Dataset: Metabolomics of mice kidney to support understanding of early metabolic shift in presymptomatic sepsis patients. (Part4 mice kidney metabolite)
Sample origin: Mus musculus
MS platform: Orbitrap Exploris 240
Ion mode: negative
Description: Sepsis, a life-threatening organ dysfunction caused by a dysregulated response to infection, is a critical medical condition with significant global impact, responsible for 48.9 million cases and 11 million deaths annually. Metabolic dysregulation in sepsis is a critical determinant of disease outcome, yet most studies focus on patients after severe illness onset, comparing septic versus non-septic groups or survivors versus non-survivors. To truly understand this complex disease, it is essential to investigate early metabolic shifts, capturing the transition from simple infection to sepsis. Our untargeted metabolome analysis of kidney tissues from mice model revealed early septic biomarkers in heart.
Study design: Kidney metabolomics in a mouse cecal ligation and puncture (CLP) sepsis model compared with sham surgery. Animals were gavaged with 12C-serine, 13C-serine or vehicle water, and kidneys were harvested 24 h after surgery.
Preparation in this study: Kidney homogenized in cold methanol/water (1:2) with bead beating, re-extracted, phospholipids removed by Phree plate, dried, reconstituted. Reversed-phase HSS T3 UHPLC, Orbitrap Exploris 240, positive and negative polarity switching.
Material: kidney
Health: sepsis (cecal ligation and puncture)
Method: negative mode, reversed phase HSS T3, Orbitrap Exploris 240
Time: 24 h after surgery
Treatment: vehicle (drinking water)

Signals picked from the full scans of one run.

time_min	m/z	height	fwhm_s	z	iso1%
0.27	308.864	2.2e5	6	-	-
0.27	326.830	1.7e5	10	-	-
0.27	338.859	1.3e5	13	-	-
0.27	100.905	1.2e5	8	-	-
0.27	197.940	1.1e5	37	-	-
0.27	611.718	9.7e4	7	1	37
0.27	188.933	9.5e4	11	-	-
0.27	482.790	9.0e4	10	-	-
0.27	498.784	8.7e4	11	-	-
0.27	654.720	8.2e4	13	-	-
0.27	232.931	8.1e4	15	-	-
0.27	234.761	7.1e4	18	-	-
0.27	121.913	6.9e4	10	-	-
0.27	100.953	6.6e4	7	-	-
0.27	138.907	6.5e4	12	-	-
0.27	263.866	6.4e4	15	-	-
0.27	138.860	6.3e4	17	-	-
0.27	408.788	6.3e4	8	-	-
0.28	511.793	2.6e5	13	1	27
0.28	348.859	2.5e5	36	-	-
0.28	307.856	2.2e5	29	-	-
0.28	494.790	1.6e5	9	1	23
0.28	144.943	1.5e5	11	-	-
0.28	102.934	1.2e5	46	-	-
0.28	274.859	1.1e5	30	-	-
0.28	453.786	1.1e5	13	-	-
0.28	554.719	8.3e4	6	1	28
0.28	262.858	6.6e4	6	-	-
0.28	270.866	6.1e4	11	-	-
0.29	126.881	1.2e5	16	-	-
0.29	349.868	1.1e5	7	-	-
0.29	182.897	9.7e4	11	-	-
0.29	362.875	9.4e4	15	1	28
0.29	330.887	6.3e4	10	-	-
0.29	328.828	6.3e4	10	-	-
0.29	335.862	6.3e4	7	-	-
0.29	100.904	5.7e4	7	-	-
0.29	316.870	5.6e4	6	-	-
0.30	180.900	2.7e5	19	-	-
0.30	344.866	2.6e5	12	1	14
0.30	239.903	2.0e5	30	-	-
0.30	416.797	9.1e4	13	-	-
0.30	210.885	8.6e4	12	-	-
0.30	145.941	8.3e4	28	-	-
0.30	148.919	8.2e4	24	-	-
0.30	334.864	7.3e4	7	-	-
0.30	337.861	5.9e4	7	-	-
0.30	298.835	5.9e4	7	-	-
0.31	170.941	3.2e5	44	-	-
0.31	170.871	1.3e5	30	-	-
0.31	128.878	7.5e4	16	-	-
0.33	136.863	4.1e5	18	-	-
0.33	154.947	1.6e5	42	-	-
0.33	159.869	1.1e5	20	-	-
0.33	232.764	1.0e5	16	-	-
0.33	178.880	7.6e4	19	-	-
0.33	199.936	7.6e4	32	-	-
0.33	230.766	6.5e4	16	-	-
0.33	142.947	5.7e4	36	-	-
0.34	461.795	1.3e5	29	-	-
0.34	334.838	1.1e5	17	1	21
0.37	196.941	1.1e5	43	-	-
0.37	200.933	7.4e4	40	-	-
0.42	102.949	4.1e5	5	-	-
0.53	155.910	6.9e4	36	-	-
0.54	463.794	1.1e5	49	-	-
0.54	315.864	1.0e5	47	-	-
0.54	169.907	8.2e4	40	-	-
0.57	89.024	2.9e5	4	-	-
0.69	133.907	1.3e5	12	-	-
0.70	100.934	4.0e5	3	-	-
0.70	129.936	3.3e5	4	-	-
0.70	163.847	2.3e5	33	-	-
0.70	161.850	2.2e5	33	-	-
0.70	187.874	2.1e5	38	-	-
0.70	209.834	1.8e5	34	-	-
0.70	173.926	1.4e5	13	-	-
0.70	189.871	1.4e5	37	-	-
0.70	85.947	1.1e5	5	-	-
0.70	148.879	1.0e5	35	-	-
0.70	123.878	1.0e5	35	-	-
0.70	145.881	7.0e4	35	-	-
0.70	119.908	6.7e4	3	-	-
0.70	199.805	5.8e4	14	-	-
0.71	242.887	7.2e4	35	-	-
0.76	102.949	2.8e5	4	-	-
0.79	213.873	1.1e5	35	-	-
0.80	143.884	1.0e5	35	-	-
0.85	219.863	1.8e5	35	-	-
0.85	210.879	7.2e4	30	-	-
0.86	199.899	2.2e5	53	-	-
0.86	223.902	1.4e5	43	-	-
0.86	248.904	1.0e5	40	-	-
0.86	275.918	9.6e4	32	-	-
0.86	352.853	7.9e4	50	-	-
0.87	153.913	1.9e5	41	-	-
0.87	133.907	1.3e5	18	-	-
0.90	303.913	9.2e4	33	-	-
0.91	102.949	3.5e5	8	-	-
0.91	233.931	1.6e5	54	-	-
0.91	236.930	1.2e5	55	-	-
0.91	654.720	5.7e4	8	-	-
0.92	162.839	2.0e5	6	-	-
0.92	160.842	2.0e5	7	-	-
0.92	126.881	1.2e5	8	-	-
0.92	172.868	8.7e4	8	-	-
0.92	128.878	8.6e4	8	-	-
0.92	164.836	6.7e4	7	-	-
0.92	187.861	6.2e4	6	-	-
0.93	221.842	1.2e5	41	-	-
0.93	293.885	9.9e4	26	-	-
0.94	238.875	1.5e5	33	-	-
0.94	197.808	1.1e5	25	-	-
0.94	265.890	9.1e4	29	-	-
0.94	195.811	8.6e4	31	-	-
0.94	165.844	7.7e4	33	-	-
0.96	102.949	2.9e5	7	-	-
0.96	228.846	7.9e4	25	-	-
0.98	283.856	6.6e4	24	-	-
0.99	256.955	1.5e5	7	-	-
0.99	179.981	9.3e4	5	-	-
0.99	246.965	9.2e4	8	-	-
1.00	220.909	9.9e4	37	-	-
1.01	418.894	3.0e5	3	1	18
1.01	163.941	2.8e5	53	-	-
1.01	129.936	2.5e5	6	-	-
1.01	179.936	2.1e5	53	-	-
1.01	386.939	1.5e5	3	-	-
1.01	532.875	1.4e5	3	1	34
1.01	275.906	1.2e5	3	-	-
1.01	548.851	1.1e5	3	1	24
1.01	173.926	1.1e5	6	-	-
1.01	102.989	9.7e4	3	-	-
1.01	387.940	8.5e4	3	-	-
1.01	85.947	7.7e4	5	-	-
1.01	388.937	7.6e4	3	-	-
1.01	262.930	6.7e4	3	-	-
1.01	308.906	6.4e4	3	-	-
1.01	149.937	6.0e4	3	-	-
1.01	205.936	6.0e4	52	-	-
1.01	118.966	5.6e4	3	-	-
1.02	402.917	3.8e5	3	1	35
1.02	304.871	3.3e5	4	1	20
1.02	131.984	2.9e5	3	1	12
1.02	302.874	2.7e5	3	1	16
1.02	312.903	1.9e5	3	-	-
1.02	320.886	1.8e5	4	1	7
1.02	178.949	1.7e5	3	-	-
1.02	314.900	1.4e5	3	-	-
1.02	434.868	1.2e5	4	-	-
1.02	294.880	1.1e5	4	-	-
1.02	144.904	1.1e5	3	-	-
1.02	325.881	1.1e5	3	-	-
1.02	516.897	1.1e5	3	-	-
1.02	110.943	1.1e5	3	-	-
1.02	307.907	1.0e5	3	-	-
1.02	276.876	1.0e5	3	-	-
1.02	289.949	9.9e4	3	1	25
1.02	340.946	9.3e4	3	-	-
1.02	154.933	8.8e4	3	-	-
1.02	327.877	8.3e4	3	-	-
1.02	274.879	7.8e4	3	-	-
1.02	188.894	6.4e4	3	-	-
1.02	100.914	6.3e4	3	-	-
1.02	518.896	6.3e4	3	-	-
1.02	308.867	6.1e4	3	-	-
1.02	278.874	5.8e4	5	-	-
1.02	112.940	5.6e4	3	-	-
1.03	304.909	2.7e5	4	1	22
1.03	136.872	2.5e5	3	1	9
1.03	134.875	2.1e5	3	-	-
1.03	180.862	9.5e4	3	-	-
1.03	178.865	9.1e4	3	-	-
1.04	170.833	3.1e5	2	1	6
1.04	168.836	1.9e5	3	-	-
1.06	625.187	2.6e5	3	-	-
1.06	152.979	1.0e5	3	-	-
1.07	161.093	2.6e5	3	-	-
1.07	229.081	1.7e5	3	-	-
1.07	226.966	1.5e5	3	-	-
1.07	259.022	9.5e4	3	-	-
1.07	131.083	7.6e4	3	-	-
1.07	241.059	7.0e4	3	-	-
1.08	258.916	1.5e5	3	-	-
1.08	242.944	9.4e4	3	-	-
1.08	323.146	7.2e4	3	-	-
1.09	157.872	3.8e5	2	-	-
1.09	232.902	3.2e5	3	-	-
1.09	176.936	2.5e5	3	-	-
1.09	344.854	2.0e5	2	-	-
1.09	130.958	1.7e5	3	-	-
1.09	232.130	1.5e5	4	-	-
1.09	194.947	1.5e5	4	-	-
1.09	196.894	8.3e4	6	-	-
1.09	214.892	7.3e4	3	-	-
1.10	170.902	4.0e5	2	-	-
1.10	258.038	1.5e5	5	-	-
1.11	132.946	3.1e5	3	-	-
1.11	172.023	2.6e5	3	-	-
1.11	136.918	1.4e5	3	-	-
1.12	243.966	4.3e5	3	-	-
1.12	136.863	3.8e5	7	-	-
1.12	216.135	3.1e5	5	-	-
1.12	127.870	2.5e5	3	-	-
1.12	120.013	2.3e5	3	-	-
1.12	201.071	1.4e5	11	-	-
1.12	284.099	1.3e5	3	-	-
1.12	219.082	1.1e5	5	-	-
1.12	203.087	1.0e5	3	-	-
1.13	191.995	4.2e5	3	-	-
1.13	209.834	3.0e5	3	-	-
1.13	79.957	2.6e5	3	-	-
1.13	114.020	2.0e5	3	-	-
1.13	221.984	1.9e5	3	-	-
1.13	307.151	1.9e5	4	-	-
1.13	165.844	1.1e5	3	-	-
1.13	203.074	7.5e4	5	-	-
1.13	177.845	6.5e4	4	-	-
1.13	135.902	5.6e4	5	-	-
1.14	115.004	3.6e5	3	-	-
1.14	257.982	3.3e5	3	-	-
1.14	103.004	3.2e5	4	-	-
1.14	175.025	2.9e5	3	-	-
1.14	113.036	2.7e5	3	-	-
1.14	291.049	2.2e5	3	-	-
1.14	215.869	1.6e5	4	-	-
1.14	72.993	1.5e5	3	-	-
1.14	157.014	1.3e5	3	-	-
1.14	260.125	1.1e5	3	-	-
1.14	269.938	1.1e5	3	-	-
1.14	176.817	1.0e5	3	-	-
1.14	221.926	9.9e4	3	-	-
1.14	93.046	9.0e4	3	-	-
1.14	223.932	8.6e4	3	-	-
1.16	133.014	2.6e5	5	-	-
1.16	318.050	2.0e5	3	-	-
1.16	178.815	1.5e5	3	-	-
1.16	163.025	1.5e5	3	-	-
1.16	147.030	1.3e5	3	-	-
1.16	168.981	7.5e4	3	-	-
1.16	217.866	6.7e4	3	-	-
1.17	218.078	4.1e5	3	-	-
1.17	129.936	3.8e5	4	-	-
1.17	142.944	3.7e5	3	-	-
1.17	205.035	2.4e5	7	-	-
1.17	214.049	2.2e5	3	-	-
1.17	196.029	2.0e5	3	-	-
1.17	177.913	2.0e5	3	-	-
1.17	221.903	2.0e5	5	-	-
1.17	229.012	1.9e5	4	-	-
1.17	168.836	1.8e5	3	-	-
1.17	87.009	1.7e5	3	-	-
1.17	274.974	1.4e5	3	-	-
1.17	158.931	1.3e5	4	-	-
1.17	241.094	1.3e5	5	-	-
1.17	246.146	1.2e5	4	-	-
1.17	172.830	1.2e5	4	-	-
1.17	310.941	1.1e5	3	-	-
1.17	142.937	1.0e5	2	-	-
1.17	203.937	1.0e5	3	-	-
1.17	173.009	9.4e4	3	-	-
1.17	176.942	9.4e4	6	-	-
1.17	113.942	7.1e4	4	-	-
1.17	155.937	7.0e4	4	-	-
1.18	201.052	3.3e5	3	-	-
1.18	161.057	2.5e5	4	-	-
1.18	248.922	2.1e5	2	-	-
1.18	85.947	1.1e5	5	-	-
1.18	233.971	1.0e5	3	-	-
1.18	100.934	9.6e4	7	-	-
1.18	99.009	7.9e4	7	-	-
1.19	274.141	3.2e5	5	-	-
1.19	129.019	2.9e5	6	-	-
1.19	159.030	2.4e5	3	-	-
1.19	127.051	2.0e5	3	-	-
1.19	236.078	9.3e4	3	-	-
1.19	307.115	8.9e4	4	-	-
1.19	228.063	8.4e4	3	-	-
1.19	299.919	6.1e4	5	-	-
1.20	217.976	1.1e5	3	-	-
1.20	72.009	8.2e4	5	-	-
1.20	253.057	7.1e4	4	-	-
1.21	156.078	2.9e5	3	-	-
1.21	255.110	1.5e5	3	-	-
1.21	91.004	1.5e5	4	-	-
1.21	174.102	1.2e5	2	-	-
1.22	322.095	2.6e5	3	-	-
1.22	302.101	1.9e5	3	-	-
1.22	171.041	1.8e5	3	-	-
1.22	494.269	1.5e5	3	-	-
1.22	399.095	1.2e5	3	-	-
1.22	242.080	1.1e5	4	-	-
1.22	331.055	1.0e5	3	-	-
1.22	147.043	7.9e4	3	-	-
1.23	286.974	3.4e5	4	-	-
1.23	295.065	3.3e5	3	-	-
1.23	245.971	3.2e5	3	-	-
1.23	315.081	2.9e5	3	-	-
1.23	353.090	2.8e5	3	-	-
1.23	347.018	2.7e5	3	-	-
1.23	381.085	2.5e5	3	-	-
1.23	246.073	2.3e5	3	-	-
1.23	382.104	2.0e5	3	-	-
1.23	152.996	1.6e5	3	-	-
1.23	253.050	1.6e5	3	-	-
1.23	367.105	1.3e5	4	-	-
1.23	308.116	1.3e5	3	-	-
1.23	346.010	1.2e5	3	-	-
1.23	168.028	8.7e4	3	-	-
1.23	253.979	7.4e4	3	-	-
1.23	200.973	5.7e4	4	-	-
1.24	323.079	2.9e5	3	-	-
1.24	368.124	2.5e5	3	-	-
1.24	229.047	2.4e5	3	-	-
1.24	75.009	1.4e5	7	-	-
1.24	387.118	1.3e5	4	-	-
1.24	259.105	1.1e5	5	-	-
1.24	279.089	1.0e5	2	-	-
1.24	235.942	1.0e5	4	-	-
1.24	386.132	9.2e4	2	-	-
1.25	275.054	2.5e5	3	-	-
1.25	399.132	2.2e5	3	-	-
1.25	260.137	2.0e5	3	-	-
1.25	247.058	1.5e5	3	-	-
1.25	239.077	1.1e5	3	-	-
1.25	283.105	7.9e4	3	-	-
1.26	101.024	2.9e5	3	-	-
1.26	104.035	2.8e5	3	-	-
1.26	339.110	2.7e5	3	-	-
1.26	328.125	1.2e5	4	-	-
1.26	95.935	9.3e4	3	-	-
1.26	140.984	7.7e4	3	-	-
1.26	163.061	5.8e4	3	-	-
1.28	197.067	3.9e5	3	-	-
1.28	119.035	3.9e5	4	-	-
1.28	260.089	2.3e5	6	-	-
1.28	227.077	1.2e5	4	-	-
1.28	161.046	1.2e5	5	-	-
1.28	279.005	7.7e4	3	-	-
1.28	339.026	7.2e4	3	-	-
1.28	287.148	6.5e4	3	-	-
1.29	308.099	1.8e5	3	-	-
1.29	162.077	1.4e5	3	-	-
1.29	230.126	7.9e4	3	-	-
1.29	143.035	6.7e4	4	-	-
1.30	71.014	2.8e5	6	-	-
1.30	116.035	2.7e5	3	-	-
1.30	270.989	9.9e4	3	-	-
1.30	174.088	7.2e4	3	-	-
1.31	245.044	4.2e5	2	-	-
1.31	209.067	2.7e5	4	-	-
1.31	142.999	2.3e5	3	-	-
1.31	236.078	2.3e5	4	-	-
1.31	217.030	2.0e5	4	-	-
1.31	220.083	2.0e5	5	-	-
1.31	323.060	1.9e5	2	-	-
1.31	161.057	1.8e5	2	-	-
1.31	87.009	1.7e5	4	-	-
1.31	274.051	1.5e5	6	-	-
1.31	293.049	1.4e5	2	-	-
1.31	115.004	8.7e4	5	-	-
1.32	162.839	3.7e5	2	-	-
1.32	275.002	3.4e5	3	-	-
1.32	102.949	2.5e5	7	-	-
1.32	162.982	2.0e5	21	-	-
1.32	196.986	1.7e5	4	-	-
1.32	116.047	1.4e5	3	-	-
1.32	367.102	1.2e5	3	-	-
1.32	159.869	1.2e5	3	-	-
1.32	99.009	1.0e5	3	-	-
1.32	113.989	8.9e4	14	-	-
1.32	154.947	6.9e4	19	-	-
1.33	182.059	2.6e5	3	-	-
1.33	242.080	2.4e5	3	-	-
1.33	474.151	2.1e5	3	-	-
1.33	335.077	1.9e5	5	1	21
1.33	131.035	1.7e5	5	-	-
1.33	425.107	1.4e5	3	-	-
1.33	201.071	1.2e5	5	-	-
1.33	224.804	8.1e4	3	-	-
1.33	203.087	5.8e4	5	-	-
1.34	78.959	4.0e5	4	-	-
1.34	175.072	4.0e5	4	1	10
1.34	157.931	4.0e5	4	-	-
1.34	143.952	3.7e5	4	-	-
1.34	229.937	3.4e5	4	-	-
1.34	136.863	3.3e5	7	-	-
1.34	347.861	3.2e5	4	-	-
1.34	423.963	3.1e5	4	-	-
1.34	185.947	3.1e5	4	-	-
1.34	175.942	2.4e5	5	-	-
1.34	145.062	2.4e5	5	-	-
1.34	492.112	2.2e5	2	-	-
1.34	361.011	2.2e5	3	-	-
1.34	609.992	2.1e5	4	-	-
1.34	233.930	2.0e5	5	-	-
1.34	191.020	1.9e5	5	-	-
1.34	189.940	1.9e5	3	-	-
1.34	141.936	1.9e5	4	-	-
1.34	267.945	1.8e5	3	-	-
